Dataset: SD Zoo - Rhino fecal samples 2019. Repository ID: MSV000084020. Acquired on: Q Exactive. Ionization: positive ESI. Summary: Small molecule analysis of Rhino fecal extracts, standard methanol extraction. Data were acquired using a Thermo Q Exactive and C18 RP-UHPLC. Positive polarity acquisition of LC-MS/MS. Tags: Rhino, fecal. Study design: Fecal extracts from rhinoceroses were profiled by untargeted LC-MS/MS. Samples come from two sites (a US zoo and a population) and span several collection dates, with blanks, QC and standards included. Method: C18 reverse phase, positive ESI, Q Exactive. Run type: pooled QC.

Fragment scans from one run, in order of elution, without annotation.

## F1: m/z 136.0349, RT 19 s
over 33% | 113.0189, 122.0192, 136.0348
8 to 33% | 97.0076, 99.0033
up to 8% | 104.0085, 111.0234, 117.9597

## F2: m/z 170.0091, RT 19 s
over 33% | 146.9932
8 to 33% | 80.9452, 113.9638, 116.9662, 144.9973
up to 8% | 96.9136, 97.0071, 107.9599, 118.9623, 130.9823, 131.9745, 132.9776, 142.9807, 144.9775, 145.9972, 147.9940, 165.0043, 170.0097

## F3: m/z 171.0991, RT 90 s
over 33% | 130.9666, 148.9770
8 to 33% | 89.0711, 89.9399, 107.9503, 125.9610, 171.0988
up to 8% | 71.9299, 72.0445, 88.8951, 97.0075

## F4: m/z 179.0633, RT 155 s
over 33% | 179.0634
8 to 33% | 155.9741
up to 8% | 56.9653, 120.8974, 128.9501, 136.9861

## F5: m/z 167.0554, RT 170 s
over 33% | 84.9598
8 to 33% | 102.9703, 167.0556
up to 8% | 120.9805, 125.9863, 143.9967, 149.0449

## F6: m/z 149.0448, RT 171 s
over 33% | 89.9399, 107.9505, 122.0190, 125.9610, 130.0287, 130.9665, 149.0449
8 to 33% | 67.9351, 73.0473, 91.0573, 99.0033, 116.9666, 121.0282, 124.0149, 125.0184, 132.0034, 143.0904

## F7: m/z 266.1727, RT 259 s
over 33% | 266.1725
8 to 33% | 96.9333, 209.0782, 227.3047
up to 8% | 50.2560, 54.3163, 71.8405, 84.2477

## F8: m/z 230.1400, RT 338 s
over 33% | 230.1400
8 to 33% | 84.9600, 148.0872, 160.9237, 206.9299, 224.9392
up to 8% | 53.9614, 107.0604

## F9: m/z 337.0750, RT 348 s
over 33% | 337.0741
8 to 33% | 64.9778
up to 8% | 51.0379, 121.0457, 156.0812, 167.1446, 291.1229

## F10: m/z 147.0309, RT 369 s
over 33% | 124.0150
8 to 33% | 123.9644, 142.0257
up to 8% | 97.0076, 122.0194, 130.0291, 147.0309

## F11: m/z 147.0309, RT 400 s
over 33% | 124.0149
8 to 33% | 123.9644, 142.0255
up to 8% | 64.9277, 97.0079, 105.9538, 122.0191, 130.0287, 147.0308

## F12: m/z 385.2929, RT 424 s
over 33% | 385.2925
8 to 33% | 123.0413, 137.0576, 175.1309
up to 8% | 51.0576, 71.9509, 83.0778, 102.1120, 112.0815, 137.9579, 139.9404, 157.1677, 192.0719

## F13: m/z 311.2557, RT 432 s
over 33% | 311.2556
8 to 33% | 123.0418, 181.0830, 237.1103
up to 8% | 91.8658, 253.1354, 304.3765

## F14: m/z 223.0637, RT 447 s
over 33% | 223.0637
8 to 33% | 68.8118, 102.2037, 106.6994, 131.1991, 149.5881

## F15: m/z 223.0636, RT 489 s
over 33% | 200.9727, 223.0628
8 to 33% | 108.1367, 155.9743

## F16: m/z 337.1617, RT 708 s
over 33% | 64.9778
8 to 33% | 200.9525, 337.1654
up to 8% | 59.0561, 90.9771, 142.1714, 199.1124

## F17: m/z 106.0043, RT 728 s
over 33% | 97.0076
8 to 33% | 60.9869, 64.9276, 65.9408, 78.9972, 99.0033
up to 8% | 56.9652, 64.9552, 88.9527
